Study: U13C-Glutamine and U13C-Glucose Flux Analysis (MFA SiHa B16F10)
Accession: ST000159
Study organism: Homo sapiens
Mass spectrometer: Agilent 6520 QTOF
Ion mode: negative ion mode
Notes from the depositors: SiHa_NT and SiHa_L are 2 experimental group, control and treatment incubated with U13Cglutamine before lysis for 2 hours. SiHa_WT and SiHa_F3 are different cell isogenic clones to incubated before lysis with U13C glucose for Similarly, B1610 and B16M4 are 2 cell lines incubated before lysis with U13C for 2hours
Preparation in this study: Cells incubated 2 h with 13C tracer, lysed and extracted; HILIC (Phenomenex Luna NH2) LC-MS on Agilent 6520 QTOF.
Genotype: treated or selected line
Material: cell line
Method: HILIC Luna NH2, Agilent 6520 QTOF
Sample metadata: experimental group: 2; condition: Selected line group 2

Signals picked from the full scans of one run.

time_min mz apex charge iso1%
28.22 249.031 1.3e3 - -
28.22 818.587 1.2e3 - -
28.22 279.160 1.1e3 - -
28.23 842.590 2.3e3 1 62
28.23 447.269 1.6e3 - -
28.27 364.889 2.1e3 - -
28.27 461.295 1.3e3 - -
28.28 390.309 1.7e3 - -
28.28 436.970 1.4e3 - -
28.32 155.060 1.2e3 - -
28.33 414.876 1.1e3 - -
28.37 817.578 1.9e3 - -
28.40 410.246 1.6e3 - -
28.42 289.058 2.0e3 1 33
28.43 818.582 1.6e3 - -
28.43 398.863 1.4e3 - -
28.43 539.145 1.3e3 1 49
28.47 318.148 1.6e3 - -
28.47 414.869 1.2e3 - -
28.50 456.832 1.2e3 - -
28.50 395.867 1.1e3 - -
28.53 325.027 1.8e3 - -
28.53 254.907 1.2e3 - -
28.55 407.259 1.3e3 - -
28.58 393.290 2.5e3 - -
28.58 553.195 2.0e3 1 51
28.58 195.034 1.1e3 - -
28.60 880.022 1.5e3 - -
28.62 194.905 2.5e3 - -
28.62 312.984 1.3e3 - -
28.62 268.151 1.2e3 - -
28.62 447.258 1.1e3 - -
28.63 192.904 1.4e3 - -
28.65 194.937 3.6e3 - -
28.67 150.937 1.4e3 - -
28.68 445.224 1.9e3 - -
28.68 602.235 1.7e3 - -
28.68 270.887 1.5e3 3 34
28.68 369.241 1.5e3 - -
28.70 318.151 1.3e3 - -
28.70 330.989 1.1e3 - -
28.72 443.129 1.2e3 - -
28.73 333.268 2.6e3 - -
28.75 367.244 3.4e3 - -
28.75 407.264 1.3e3 - -
28.78 275.106 2.1e3 - -
28.78 195.031 1.3e3 - -
28.80 662.225 1.9e3 1 55
28.80 433.288 1.2e3 - -
28.80 150.935 1.2e3 - -
28.82 659.198 2.9e3 - -
28.88 194.934 3.5e3 - -
28.88 820.586 1.2e3 - -
28.92 249.031 1.4e3 - -
28.93 270.882 1.4e3 - -
28.95 660.200 1.7e3 - -
28.97 287.912 1.3e3 - -
28.97 795.572 1.2e3 - -
29.07 247.046 2.5e3 - -
29.07 138.938 1.2e3 - -
29.10 249.032 1.5e3 - -
29.12 325.024 2.1e3 - -
29.13 275.108 1.8e3 - -
29.15 366.885 1.2e3 - -
29.20 835.537 1.4e3 - -
29.23 370.868 2.2e3 - -
29.25 271.101 3.3e3 - -
29.25 794.569 2.1e3 - -
29.25 768.553 1.4e3 - -
29.25 173.076 1.3e3 - -
29.27 417.071 1.3e3 1 37
29.27 287.912 1.3e3 - -
29.27 861.550 1.2e3 1 56
29.28 208.071 2.1e3 - -
29.28 752.557 1.3e3 - -
29.28 270.885 1.2e3 - -
29.30 177.038 1.9e3 - -
29.30 673.252 1.4e3 1 51
29.30 312.986 1.2e3 - -
29.32 176.929 1.4e3 - -
29.33 436.968 1.2e3 - -
29.37 195.034 1.2e3 - -
29.38 255.233 2.3e3 - -
29.38 888.561 1.5e3 1 63
29.40 886.553 3.0e3 - -
29.43 836.539 1.1e3 - -
29.45 887.558 1.9e3 - -
29.53 249.031 1.7e3 - -
29.57 210.927 3.0e3 - -
29.60 330.290 2.2e3 - -
29.60 150.934 1.1e3 - -
29.63 325.025 1.9e3 - -
29.63 752.560 1.6e3 - -
29.63 750.538 1.6e3 - -
29.73 288.907 2.6e3 - -
29.78 196.906 1.2e3 - -
29.80 465.150 1.6e3 - -
29.90 465.123 1.7e3 - -
29.90 465.169 1.4e3 - -
29.93 795.311 1.3e3 - -
30.00 120.037 1.5e3 - -
30.00 863.565 1.5e3 - -
30.05 465.143 1.9e3 - -
30.05 409.239 1.1e3 - -
30.08 141.016 1.3e3 - -
30.10 794.311 2.2e3 1 68
30.10 832.284 1.5e3 - -
30.15 793.308 3.3e3 - -
30.17 831.284 3.0e3 - -
30.17 345.087 1.1e3 - -
30.18 247.046 3.4e3 - -
30.18 326.027 1.4e3 - -
30.18 150.936 1.2e3 - -
30.20 846.632 1.7e3 1 86
30.23 327.023 1.2e3 - -
30.27 746.559 2.9e3 1 54
30.32 289.059 2.3e3 - -
30.32 249.030 1.9e3 - -
30.35 770.568 1.5e3 - -
30.35 844.605 1.4e3 - -
30.38 208.071 2.3e3 - -
30.38 177.040 1.9e3 - -
30.40 849.617 1.5e3 1 71
30.43 823.592 2.3e3 - -
30.43 763.564 1.6e3 - -
30.47 177.042 2.1e3 - -
30.48 442.135 1.7e3 - -
30.50 326.031 2.2e3 - -
30.50 249.029 2.0e3 - -
30.52 761.581 1.3e3 - -
30.55 918.521 1.2e3 1 62
30.55 339.033 1.2e3 - -
30.55 824.594 1.1e3 - -
30.58 821.604 2.2e3 - -
30.58 519.108 1.4e3 - -
30.58 267.147 1.4e3 - -
30.58 370.865 1.2e3 - -
30.60 465.148 1.6e3 - -
30.60 748.560 1.2e3 - -
30.63 822.589 4.2e3 - -
30.68 465.169 1.8e3 - -
30.70 599.232 1.5e3 - -
30.73 851.618 1.2e3 - -
30.75 249.034 1.8e3 - -
30.77 285.098 3.5e3 - -
30.78 176.983 1.3e3 - -
30.80 871.689 3.6e3 - -
30.80 249.029 2.1e3 - -
30.80 253.020 1.8e3 - -
30.82 327.026 1.2e3 - -
30.87 874.670 1.8e3 - -
30.88 364.886 1.4e3 - -
30.90 335.901 1.2e3 - -
30.92 177.043 1.6e3 - -
30.93 233.046 2.5e3 - -
31.00 134.974 1.1e3 - -
31.02 820.601 3.6e3 - -
31.02 249.027 1.8e3 - -
31.05 253.017 1.7e3 - -
31.13 873.673 3.4e3 - -
31.15 778.574 2.0e3 - -
31.15 726.577 1.9e3 - -
31.15 186.971 1.3e3 - -
31.15 515.282 1.1e3 1 49
31.17 326.030 1.5e3 - -
31.18 176.929 1.3e3 - -
31.20 872.688 1.9e3 - -
31.20 982.999 1.8e3 - -
31.20 150.934 1.4e3 - -
31.20 267.145 1.2e3 - -
31.25 519.109 1.6e3 1 43
31.25 214.912 1.2e3 - -
31.27 779.577 1.2e3 - -
31.32 463.323 1.3e3 - -
31.33 442.135 1.8e3 - -
31.38 396.863 1.3e3 - -
31.38 209.068 1.3e3 - -
31.45 727.565 1.1e3 - -
31.47 845.667 1.3e3 - -
31.48 465.148 1.6e3 - -
31.50 138.940 1.2e3 - -
31.52 746.537 1.1e3 - -
31.53 325.027 2.7e3 - -
31.60 177.041 1.9e3 - -
31.63 850.619 1.9e3 - -
31.63 274.053 1.2e3 - -
31.65 982.997 1.6e3 1 25
31.70 849.618 3.4e3 - -
31.70 233.046 2.6e3 - -
31.70 327.029 1.3e3 - -
31.73 327.024 1.3e3 - -
31.75 847.636 3.2e3 - -
31.77 263.007 3.0e3 1 15
31.80 208.071 2.3e3 - -
31.82 176.929 1.3e3 - -
31.90 851.621 1.6e3 - -
31.92 266.152 1.4e3 - -
31.93 249.031 2.5e3 - -
31.93 465.156 1.5e3 - -
31.95 285.046 1.6e3 - -
31.97 283.265 1.9e3 1 22
31.98 396.864 1.2e3 - -
32.00 234.922 1.8e3 - -
32.02 722.513 1.4e3 - -
32.12 748.533 1.5e3 1 56
32.22 325.028 2.6e3 - -
32.22 176.931 1.2e3 - -
32.23 275.106 2.1e3 - -
32.23 214.913 1.3e3 - -
32.27 249.028 2.1e3 - -
32.27 792.548 1.1e3 - -
32.28 417.075 2.4e3 - -
32.28 176.981 1.3e3 - -
32.30 318.148 1.3e3 - -
32.32 249.034 2.1e3 - -
32.35 234.921 1.7e3 - -
32.37 332.270 1.4e3 - -
32.40 275.104 1.6e3 - -
32.43 261.057 1.1e3 - -
32.45 465.148 1.6e3 - -
32.47 367.242 1.5e3 1 23
32.50 289.060 2.5e3 - -
32.50 327.026 1.4e3 - -
32.53 728.558 1.8e3 - -
32.57 364.888 1.2e3 - -
32.58 138.940 1.2e3 - -
32.63 332.272 1.2e3 - -
32.67 465.156 1.6e3 - -
32.72 327.029 1.2e3 - -
32.75 519.112 1.3e3 - -
32.77 270.882 1.2e3 - -
32.78 249.030 2.4e3 - -
32.83 283.264 2.2e3 - -
32.85 326.028 1.3e3 - -
32.87 871.688 1.7e3 - -
32.90 176.929 1.3e3 - -
32.92 253.022 1.4e3 - -
32.95 176.981 1.2e3 - -
32.98 318.148 1.1e3 - -
33.00 289.061 2.4e3 - -
33.03 728.560 1.8e3 - -
33.03 465.148 1.4e3 - -
33.07 285.046 1.6e3 - -
33.07 872.682 1.1e3 - -
33.08 310.902 2.0e3 1 26
33.08 332.269 1.3e3 - -
33.10 208.070 2.2e3 - -
33.10 235.181 1.9e3 - -
33.10 253.018 1.6e3 - -
33.10 143.107 1.2e3 - -
33.12 138.940 1.4e3 - -
33.13 177.041 1.9e3 - -
33.22 728.565 1.2e3 - -
33.23 289.062 2.0e3 - -
33.25 274.052 1.2e3 - -
33.32 289.059 2.1e3 - -
33.32 392.292 1.9e3 - -
33.35 389.308 1.6e3 - -
33.40 249.032 2.4e3 - -
33.42 465.158 1.4e3 - -
33.50 263.006 2.2e3 - -
33.55 326.031 3.1e3 - -
33.55 435.084 1.3e3 - -
33.57 329.092 1.6e3 - -
33.58 285.046 1.6e3 - -
33.62 766.540 1.4e3 - -
33.63 176.982 1.6e3 - -
33.67 285.099 3.9e3 - -
33.68 1041.040 1.5e3 - -
33.85 235.181 1.7e3 - -
33.85 326.030 1.6e3 - -
33.85 266.153 1.1e3 - -
33.87 263.010 1.8e3 - -
33.87 465.158 1.7e3 - -
33.88 249.032 2.3e3 - -
33.93 176.984 1.5e3 - -
34.00 249.036 2.1e3 - -
34.02 327.026 1.2e3 - -
34.10 263.007 1.9e3 - -
34.22 285.043 1.4e3 - -
34.30 253.019 1.5e3 - -
34.33 249.035 2.2e3 - -
34.33 389.306 1.2e3 - -
34.33 261.056 1.2e3 - -
34.35 285.046 1.4e3 - -
34.38 258.919 1.4e3 - -
34.43 465.158 1.7e3 1 39
34.50 249.032 2.2e3 - -
34.52 263.010 1.8e3 - -
34.63 211.077 2.1e3 - -
34.73 263.006 2.1e3 - -
34.87 253.018 1.3e3 - -
34.92 327.024 1.5e3 - -
